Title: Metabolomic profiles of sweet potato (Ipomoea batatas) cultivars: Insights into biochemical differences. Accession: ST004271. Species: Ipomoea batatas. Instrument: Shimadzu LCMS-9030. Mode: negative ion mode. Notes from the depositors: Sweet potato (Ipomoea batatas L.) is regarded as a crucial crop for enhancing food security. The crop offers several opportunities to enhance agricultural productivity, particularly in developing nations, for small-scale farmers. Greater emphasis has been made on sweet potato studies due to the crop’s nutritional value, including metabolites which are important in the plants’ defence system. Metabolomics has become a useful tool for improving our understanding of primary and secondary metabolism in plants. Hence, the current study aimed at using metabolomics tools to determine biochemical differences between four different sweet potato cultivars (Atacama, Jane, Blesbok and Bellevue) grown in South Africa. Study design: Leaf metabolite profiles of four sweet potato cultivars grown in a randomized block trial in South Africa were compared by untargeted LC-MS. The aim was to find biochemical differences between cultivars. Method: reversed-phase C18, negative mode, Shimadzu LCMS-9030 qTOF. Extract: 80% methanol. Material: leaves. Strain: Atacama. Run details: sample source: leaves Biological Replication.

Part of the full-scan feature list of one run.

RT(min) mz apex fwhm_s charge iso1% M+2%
6.96 446.0981 3.5e3 6 - - -
6.96 579.1952 2.4e3 2 - - -
6.96 446.1263 2.0e3 8 - - -
6.96 974.4042 2.0e3 7 - - -
6.96 447.5472 1.8e3 6 2 78 -
6.96 447.6941 1.7e3 9 - - -
6.96 482.7777 1.3e3 3 - - -
6.96 449.0295 9.8e2 10 - - -
6.96 446.1467 2.5e3 9 - - -
6.96 446.5221 2.2e3 10 - - -
6.96 447.5815 2.1e3 9 - - -
6.96 544.1672 1.9e3 10 - - -
6.96 447.0019 1.9e3 9 - - -
6.96 446.8675 1.9e3 10 - - -
6.96 447.0359 1.7e3 9 - - -
6.96 446.8954 1.3e3 9 - - -
6.96 447.9829 1.3e3 10 - - -
6.96 443.2663 1.3e3 5 - - -
6.96 447.8427 1.1e3 5 3 71 -
6.96 566.1349 3.7e3 11 1 40 -
6.96 446.0705 3.0e3 2 - - -
6.96 915.4721 2.0e3 8 - - -
6.96 446.9434 1.4e3 7 - - -
6.96 580.1792 1.3e3 8 - - -
6.96 545.2289 9.9e2 7 - - -
6.97 446.7216 3.0e3 10 - - -
6.97 446.8374 2.5e3 9 3 76 -
6.97 447.6684 2.5e3 7 2 33 -
6.97 564.1813 1.2e3 8 - - -
6.97 443.1427 1.2e3 3 3 85 -
6.97 549.1612 1.1e3 4 - - -
6.97 447.4671 9.8e2 7 - - -
6.97 446.5999 3.2e3 10 - - -
6.97 446.6270 2.7e3 9 - - -
6.97 590.1606 2.4e3 13 - - -
6.97 608.0764 2.2e3 12 - - -
6.97 964.5266 1.8e3 2 - - -
6.97 446.9209 1.2e3 4 - - -
6.97 447.7575 1.1e3 9 - - -
6.98 607.1991 2.1e3 8 - - -
6.98 446.3202 1.7e3 5 - - -
6.98 561.1592 1.4e3 10 - - -
6.98 278.2212 2.6e3 8 - - -
6.98 528.1599 2.6e3 12 1 49 -
6.98 556.9723 2.2e3 5 1 59 -
6.98 557.1608 2.1e3 1 - - -
6.98 555.8972 2.0e3 6 3 55 -
6.98 555.8688 1.9e3 7 - - -
6.98 975.4115 1.7e3 8 - - -
6.98 447.7257 1.5e3 6 - - -
6.98 556.0060 1.2e3 2 - - -
6.98 562.1509 1.2e3 9 - - -
6.98 448.1497 1.1e3 7 - - -
6.99 446.7740 3.3e3 10 - - -
6.99 556.2153 2.5e3 8 2 58 -
6.99 556.8883 2.3e3 7 - - -
6.99 556.8384 2.0e3 6 - - -
6.99 555.6958 1.3e3 6 3 155 -
6.99 572.1002 1.3e3 13 - - -
6.99 557.7785 1.1e3 5 - - -
6.99 654.2048 1.0e3 7 - - -
6.99 556.0531 2.6e3 4 - - -
6.99 555.7828 2.2e3 5 - - -
6.99 555.9991 2.1e3 3 - - -
6.99 557.0020 2.0e3 8 - - -
6.99 556.9170 2.0e3 9 2 56 -
6.99 556.7769 1.9e3 7 3 91 -
6.99 557.0353 1.9e3 5 3 102 -
6.99 556.2470 1.4e3 5 - - -
6.99 554.9769 1.1e3 2 - - -
6.99 555.0632 2.5e3 4 - - -
6.99 579.1883 2.3e3 4 - - -
6.99 555.8122 2.2e3 5 - - -
6.99 447.0992 2.1e3 11 - - -
6.99 606.0794 2.0e3 14 - - -
6.99 447.7190 1.8e3 5 - - -
6.99 443.1245 1.6e3 2 - - -
6.99 989.5361 1.5e3 8 1 49 -
6.99 557.0730 1.4e3 8 1 57 -
6.99 556.0937 1.4e3 6 - - -
6.99 558.0001 1.3e3 5 - - -
6.99 555.5896 1.1e3 6 3 141 -
7.00 446.7469 3.8e3 9 - - -
7.00 556.1362 3.2e3 5 - - -
7.00 548.1675 2.3e3 10 - - -
7.00 555.7502 1.4e3 5 3 113 -
7.00 557.8108 1.3e3 5 - - -
7.00 447.5248 1.3e3 9 - - -
7.00 558.0292 1.2e3 7 1 57 -
7.00 443.3660 1.1e3 4 - - -
7.00 565.1390 3.4e3 11 - - -
7.00 655.2107 2.3e3 10 - - -
7.00 556.9440 2.0e3 6 - - -
7.00 556.1107 1.9e3 6 - - -
7.00 447.2041 1.8e3 9 - - -
7.00 583.0999 1.4e3 11 - - -
7.00 557.9381 1.4e3 4 - - -
7.01 556.8083 2.6e3 8 3 76 -
7.01 557.2236 2.2e3 8 - - -
7.01 555.6633 1.8e3 7 - - -
7.01 556.7486 1.7e3 6 - - -
7.01 570.1019 1.6e3 12 - - -
7.01 444.2114 1.3e3 2 - - -
7.01 553.1564 1.1e3 11 - - -
7.01 446.6471 3.7e3 9 - - -
7.01 445.1776 3.4e3 2 - - -
7.01 557.1894 2.4e3 3 - - -
7.01 645.0883 9.9e2 7 - - -
7.01 556.1935 3.1e3 5 - - -
7.01 916.5028 1.3e3 4 - - -
7.01 549.1619 1.1e3 8 - - -
7.01 656.2130 1.0e3 5 - - -
7.01 558.3885 1.0e3 9 - - -
7.01 582.1059 9.8e2 3 - - -
7.02 543.1677 4.4e3 11 - - -
7.02 533.1621 1.7e3 8 - - -
7.02 696.2130 1.5e3 12 - - -
7.02 515.2276 1.5e3 14 - - -
7.02 657.2114 1.0e3 14 - - -
7.02 558.3564 1.0e3 5 - - -
7.02 443.2220 2.0e3 3 - - -
7.02 443.3442 1.5e3 2 - - -
7.02 555.7139 1.6e3 3 - - -
7.02 574.1651 1.5e3 11 - - -
7.02 901.4639 1.3e3 7 1 49 -
7.02 558.1608 1.0e3 4 1 30 -
7.03 556.8598 2.2e3 7 - - -
7.03 585.1554 1.2e3 17 - - -
7.03 445.1218 1.2e3 3 - - -
7.03 555.6374 1.1e3 4 - - -
7.03 591.1652 1.1e3 12 - - -
7.03 557.8875 1.0e3 4 - - -
7.03 915.5004 3.3e3 3 - - -
7.03 555.7297 1.5e3 6 - - -
7.03 447.7342 1.4e3 2 - - -
7.03 445.0662 1.2e3 3 - - -
7.04 558.2014 1.2e3 2 - - -
7.04 278.1552 3.4e3 2 - - -
7.04 555.9732 1.3e3 6 - - -
7.04 443.0982 1.1e3 3 - - -
7.04 557.8402 1.1e3 1 - - -
7.05 408.2246 2.2e3 12 1 24 -
7.05 549.2013 1.8e3 16 - - -
7.05 853.4662 1.6e3 5 - - -
7.05 501.2245 1.4e3 11 - - -
7.05 531.2121 1.0e3 10 - - -
7.05 675.2421 1.5e3 12 - - -
7.05 446.2974 1.3e3 2 - - -
7.05 557.8650 1.2e3 2 - - -
7.06 625.2758 1.3e3 12 - - -
7.06 793.4106 1.1e3 6 - - -
7.06 531.3184 3.6e3 6 - - -
7.06 605.3016 1.0e3 7 - - -
7.06 903.4611 9.8e2 9 - - -
7.06 557.9026 1.5e3 2 - - -
7.07 278.1676 1.9e3 1 - - -
7.07 764.5282 1.0e3 6 - - -
7.08 559.3057 3.1e3 2 - - -
7.08 445.8752 2.3e3 2 - - -
7.08 580.1319 1.6e3 10 1 27 -
7.08 555.6828 1.1e3 1 - - -
7.09 475.2488 1.1e3 7 - - -
7.09 556.4376 1.1e3 2 - - -
7.09 636.2627 1.7e3 8 - - -
7.09 557.1783 1.6e3 1 - - -
7.09 532.3220 1.3e3 5 - - -
7.09 443.2208 1.2e3 3 - - -
7.10 556.1942 2.3e3 2 - - -
7.10 915.4994 1.7e3 4 - - -
7.10 600.3089 1.6e3 7 - - -
7.10 459.2529 3.7e3 7 1 24 -
7.10 624.2768 2.7e3 13 - - -
7.10 579.2256 1.2e3 1 - - -
7.11 556.1598 3.1e3 2 - - -
7.11 556.2313 1.3e3 1 - - -
7.11 556.8360 2.4e3 2 - - -
7.11 616.3004 1.9e3 7 - - -
7.11 445.8534 1.3e3 2 - - -
7.11 662.2809 1.4e3 16 - - -
7.11 985.5065 1.2e3 6 - - -
7.11 521.1624 9.8e2 7 - - -
7.12 556.1248 2.2e3 1 - - -
7.12 600.1596 1.4e3 16 - - -
7.12 555.8231 1.1e3 1 - - -
7.12 691.2604 1.0e3 11 - - -
7.12 613.2435 1.0e3 15 - - -
7.12 556.0953 1.0e3 3 - - -
7.12 559.3013 3.1e3 3 - - -
7.12 556.0723 1.8e3 2 - - -
7.12 632.3201 1.3e3 7 - - -
7.13 601.2160 1.3e3 8 - - -
7.13 465.2630 1.1e3 10 - - -
7.13 481.4156 1.0e3 6 3 97 -
7.14 537.3292 4.5e3 6 1 34 -
7.14 445.6990 1.4e3 1 - - -
7.14 527.3003 1.0e3 7 - - -
7.14 452.2792 4.4e3 7 1 30 -
7.14 579.2300 1.5e3 2 - - -
7.14 921.4941 1.1e3 7 - - -
7.14 621.2371 1.3e3 7 - - -
7.14 556.1813 1.2e3 2 - - -
7.14 555.6325 1.0e3 2 - - -
7.15 661.2775 4.3e3 23 - - -
7.15 445.8051 1.4e3 2 - - -
7.15 393.1724 1.4e3 11 - - -
7.15 555.8572 1.1e3 1 - - -
7.15 555.4564 1.0e3 7 - - -
7.15 556.2052 1.8e3 2 - - -
7.15 987.5198 1.3e3 5 - - -
7.15 482.4177 1.2e3 2 - - -
7.15 585.2211 1.1e3 4 - - -
7.16 327.1835 4.0e3 12 1 17 -
7.16 965.5402 2.8e3 4 1 55 -
7.16 951.4975 1.3e3 4 - - -
7.16 617.2354 1.1e3 7 - - -
7.16 445.1431 1.0e3 4 - - -
7.16 445.6715 9.9e2 2 - - -
7.16 540.3325 9.8e2 8 - - -
7.16 555.1252 3.5e3 3 - - -
7.16 559.3113 2.3e3 6 - - -
7.16 580.1772 1.4e3 8 - - -
7.17 585.2053 2.0e3 3 - - -
7.17 603.2302 1.1e3 7 - - -
7.17 555.1952 4.2e3 2 - - -
7.17 553.3155 1.7e3 7 - - -
7.18 559.2891 1.2e3 2 - - -
7.18 681.2278 1.5e3 7 - - -
7.18 683.2281 1.4e3 5 - - -
7.18 583.0587 1.2e3 6 - - -
7.18 583.0011 9.8e2 2 - - -
7.19 556.1482 1.3e3 2 - - -
7.19 983.5976 1.1e3 12 - - -
7.19 582.1215 1.9e3 1 - - -
7.19 585.2068 1.5e3 4 - - -
7.19 552.2648 1.4e3 7 - - -
7.19 582.9912 1.1e3 2 - - -
7.19 583.0946 1.1e3 7 - - -
7.20 555.0958 1.5e3 1 - - -
7.21 650.2914 2.6e3 6 - - -
7.21 555.1427 2.3e3 1 - - -
7.21 583.1623 1.4e3 2 - - -
7.21 717.2773 1.1e3 5 - - -
7.21 599.3133 1.9e3 7 - - -
7.21 701.2585 1.5e3 6 - - -
7.22 581.4748 1.0e3 5 - - -
7.22 639.2603 1.2e3 6 - - -
7.22 271.2277 1.1e3 4 - - -
7.22 506.3263 3.1e3 4 1 30 -
7.22 311.2021 1.8e3 10 - - -
7.22 685.2654 1.3e3 5 - - -
7.23 582.1330 1.8e3 2 - - -
7.23 651.2890 1.2e3 6 - - -
7.23 170.8332 1.0e3 9 - - -
7.23 337.2059 4.4e3 5 - - -
7.23 533.2896 1.1e3 9 - - -
7.23 231.9319 1.1e3 5 - - -
7.23 615.2939 2.3e3 3 - - -
7.23 535.3869 1.1e3 8 - - -
7.24 379.1924 1.2e3 3 - - -
7.24 583.1605 1.0e3 5 - - -
7.24 582.1214 1.3e3 4 - - -
7.25 582.8908 1.1e3 2 - - -
7.25 581.8854 9.8e2 3 - - -
7.25 549.3112 3.5e3 8 1 20 -
7.25 449.6010 1.5e3 1 - - -
7.25 445.3755 1.5e3 3 - - -
7.26 581.1211 3.9e3 7 - - -
7.26 582.2195 2.1e3 2 - - -
7.26 447.0990 1.1e3 1 - - -
7.26 581.2260 3.0e3 3 - - -
7.26 445.3263 1.3e3 1 - - -
7.26 915.4814 1.1e3 7 - - -
7.26 881.4983 1.0e3 5 - - -
7.26 647.2310 2.1e3 9 - - -
7.26 967.5912 1.2e3 4 - - -
7.27 953.5162 2.2e3 6 1 50 -
7.27 445.2980 1.1e3 1 - - -
7.27 445.1257 1.0e3 1 - - -
7.27 445.5705 1.6e3 3 - - -
7.27 584.1320 1.5e3 2 - - -
7.27 568.2138 1.0e3 18 - - -
7.28 582.1493 2.7e3 3 - - -
7.28 448.9643 1.8e3 7 - - -
7.28 445.9622 1.7e3 3 - - -
7.28 966.5871 1.7e3 5 - - -
7.28 931.5342 1.6e3 5 - - -
7.28 609.0992 1.0e3 12 - - -
7.28 578.2150 1.7e3 7 - - -
7.28 445.1521 1.5e3 2 - - -
7.28 894.4973 1.3e3 9 - - -
7.28 445.7908 1.2e3 2 - - -
7.28 448.6453 3.8e3 11 2 63 -
7.28 450.0686 2.2e3 13 - - -
7.28 985.4827 1.8e3 12 - - -
7.28 551.1788 1.6e3 13 - - -
7.28 601.1857 1.6e3 17 - - -
7.28 450.5383 1.5e3 10 - - -
7.28 949.4293 1.1e3 12 - - -
7.28 450.6703 1.0e3 10 - - -
7.28 450.4698 1.0e3 10 - - -
7.29 546.1791 3.5e3 10 - - -
7.29 583.2275 3.4e3 19 - - -
7.29 451.2564 1.8e3 12 - - -
7.29 446.0298 1.7e3 2 - - -
7.29 449.7789 1.6e3 12 - - -
7.29 443.7482 1.6e3 3 - - -
7.29 450.6170 1.3e3 12 - - -
7.29 444.1653 1.1e3 2 - - -
7.29 450.7263 9.8e2 10 2 75 -
7.29 577.2101 1.8e3 14 - - -
7.29 990.4363 1.7e3 10 - - -
7.29 574.1158 1.6e3 8 - - -
7.29 449.8311 1.5e3 11 - - -
7.29 555.1727 1.3e3 9 - - -
7.29 801.3483 1.3e3 8 - - -
7.29 397.1196 1.2e3 6 - - -
7.29 451.0820 1.0e3 11 - - -
7.29 997.4006 1.0e3 2 - - -
7.29 581.3732 9.8e2 3 - - -
7.30 448.5908 4.0e3 12 2 66 -
7.30 448.7176 3.7e3 13 2 67 -
7.30 893.4913 3.3e3 13 - - -
7.30 448.8569 3.2e3 12 - - -
7.30 592.1762 3.1e3 15 1 48 -
7.30 610.0919 2.9e3 9 1 30 38
7.30 445.5158 2.6e3 1 - - -
7.30 449.7152 2.4e3 12 - - -
7.30 995.5665 2.2e3 6 1 54 -
7.30 450.0355 1.8e3 12 - - -
7.30 450.6437 1.2e3 11 - - -
7.30 449.9345 1.2e3 10 - - -
7.30 444.7443 1.1e3 1 - - -
7.30 451.4840 1.1e3 9 - - -
7.30 446.6325 1.0e3 2 - - -
7.30 449.6613 3.0e3 10 - - -
7.30 479.2983 2.8e3 9 - - -
7.30 979.4423 2.6e3 8 - - -
7.30 963.3821 2.5e3 12 - - -
7.30 448.9150 1.9e3 11 - - -
7.30 449.5171 1.8e3 12 - - -
7.30 994.4243 1.2e3 6 - - -
7.30 451.0538 1.1e3 11 - - -
7.30 944.4300 1.0e3 10 - - -
7.30 451.4518 9.8e2 11 - - -
7.30 377.1430 3.0e3 5 - - -
7.30 445.3332 1.8e3 2 - - -
7.30 444.6674 1.3e3 1 - - -
7.30 948.4251 1.3e3 11 - - -
7.30 445.6254 1.3e3 2 - - -
7.30 450.5904 1.2e3 11 - - -
7.30 993.4051 1.2e3 8 - - -
7.30 445.0094 1.2e3 1 - - -
7.30 584.1205 1.0e3 8 - - -
7.31 448.6660 4.5e3 10 2 56 -
7.31 608.0949 2.9e3 10 - - -
7.31 449.1940 2.9e3 11 1 34 -
7.31 991.4309 1.9e3 4 - - -
7.31 398.1149 1.6e3 5 - - -
7.31 576.1804 1.5e3 14 1 38 -
7.31 638.3656 1.2e3 6 - - -
7.31 559.2447 1.2e3 14 - - -
7.31 448.5404 3.4e3 11 - - -
7.31 445.7033 3.0e3 1 - - -
7.31 449.6313 2.6e3 12 - - -
7.31 572.1182 2.2e3 8 - - -
7.31 445.8713 1.5e3 2 - - -
7.31 464.1518 1.2e3 9 - - -
7.31 986.4859 1.0e3 10 - - -
7.31 532.1787 1.0e3 6 - - -
7.32 978.4359 3.6e3 7 - - -
7.32 449.5988 3.1e3 8 - - -
7.32 969.6064 2.1e3 7 1 32 -
7.32 564.1654 2.0e3 8 - - -
7.32 444.2284 1.5e3 2 - - -
7.32 450.1711 1.3e3 11 - - -
7.32 451.0213 1.2e3 12 - - -
7.32 449.9770 1.1e3 6 - - -
7.32 540.1368 3.3e3 9 1 39 48
7.32 447.0487 2.0e3 1 - - -
7.32 445.4163 1.8e3 1 - - -
7.32 445.3221 1.8e3 3 - - -
7.32 585.1154 1.6e3 12 - - -
7.32 445.5794 1.4e3 4 - - -
7.32 531.2152 1.4e3 11 - - -
7.32 449.8617 1.3e3 11 - - -
7.32 450.5648 1.3e3 9 - - -
7.32 446.9234 1.2e3 2 - - -
7.32 185.0220 3.0e3 8 - - -
7.32 448.8872 2.9e3 11 - - -
7.32 563.1718 2.1e3 13 - - -
7.32 445.1250 1.8e3 2 - - -
7.32 449.5440 1.5e3 9 - - -
7.32 991.4084 1.5e3 4 - - -
7.32 920.5032 1.4e3 11 - - -
7.32 695.3216 1.4e3 14 - - -
7.32 547.2420 1.4e3 8 - - -
7.32 590.1833 1.3e3 7 - - -
7.32 445.3044 1.3e3 2 - - -
7.32 449.9044 1.1e3 5 - - -
7.32 446.5215 1.0e3 2 - - -
